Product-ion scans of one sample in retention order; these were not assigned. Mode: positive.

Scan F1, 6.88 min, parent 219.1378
{"peakList": [[105.0696, 16], [133.1008, 25], [145.1009, 12], [159.1165, 14], [163.0750, 18], [164.0830, 23], [173.1320, 14], [177.0906, 100], [201.0903, 17], [219.1373, 77]]}

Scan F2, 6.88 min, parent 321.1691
{"peakList": [[93.0697, 23], [109.0646, 21], [111.0800, 21], [145.1008, 25], [257.1530, 32], [261.1476, 25], [275.1636, 24], [285.1477, 28], [303.1578, 60], [321.1680, 100]]}

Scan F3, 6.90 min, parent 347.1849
{"peakList": [[95.0854, 13], [133.1012, 12], [255.1121, 12], [269.1531, 13], [283.1688, 24], [301.1783, 17], [311.1630, 17], [329.1387, 16], [329.1741, 36], [347.1837, 100]]}

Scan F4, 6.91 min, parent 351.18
{"peakList": [[95.0853, 32], [107.0853, 37], [123.0438, 58], [145.1010, 31], [287.1632, 46], [305.1741, 35], [315.1579, 41], [333.1681, 72], [333.2059, 33], [351.1776, 100]]}

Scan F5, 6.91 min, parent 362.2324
{"peakList": [[93.0697, 39], [95.0853, 19], [107.0853, 23], [119.0852, 20], [136.1118, 40], [178.1223, 34], [206.1534, 25], [344.2224, 47], [345.1700, 22], [362.2329, 100]]}

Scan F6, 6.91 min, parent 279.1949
{"peakList": [[93.0697, 22], [95.0853, 31], [97.0646, 23], [107.0853, 20], [119.0853, 19], [121.1009, 19], [137.0958, 48], [139.1114, 57], [149.0958, 47], [167.1063, 100]]}

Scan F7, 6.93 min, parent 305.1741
{"peakList": [[109.0646, 24], [109.1010, 25], [151.0753, 23], [159.1167, 25], [241.1583, 19], [245.1530, 33], [259.1685, 27], [269.1530, 28], [287.1632, 57], [305.1734, 100]]}

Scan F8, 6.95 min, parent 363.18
{"peakList": [[109.0646, 12], [119.0854, 14], [161.0961, 12], [171.1163, 12], [281.1529, 15], [299.1629, 26], [317.1740, 17], [327.1576, 21], [345.1684, 37], [363.1773, 100]]}

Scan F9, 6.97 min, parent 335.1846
{"peakList": [[95.0854, 29], [107.0853, 27], [119.0852, 30], [171.1164, 27], [235.0958, 44], [271.1685, 36], [299.1629, 36], [317.1372, 47], [317.1741, 63], [335.1837, 100]]}

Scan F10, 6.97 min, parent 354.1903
{"peakList": [[245.1531, 24], [255.1376, 19], [273.1477, 52], [291.1583, 55], [301.1423, 36], [301.1786, 32], [319.1532, 100], [319.1898, 43], [337.1635, 100], [337.2001, 18]]}

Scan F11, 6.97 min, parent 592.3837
{"peakList": [[122.0961, 8], [123.1039, 1], [140.1066, 89], [222.1849, 1], [448.3040, 1], [514.3511, 2], [532.3621, 5], [556.3632, 2], [574.3724, 13], [592.3831, 100]]}

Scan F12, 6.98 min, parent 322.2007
{"peakList": [[121.0646, 14], [124.0755, 9], [138.0910, 4], [192.1380, 3], [220.1331, 5], [286.1797, 4], [287.1633, 4], [304.1898, 27], [305.1736, 3], [322.2007, 100]]}
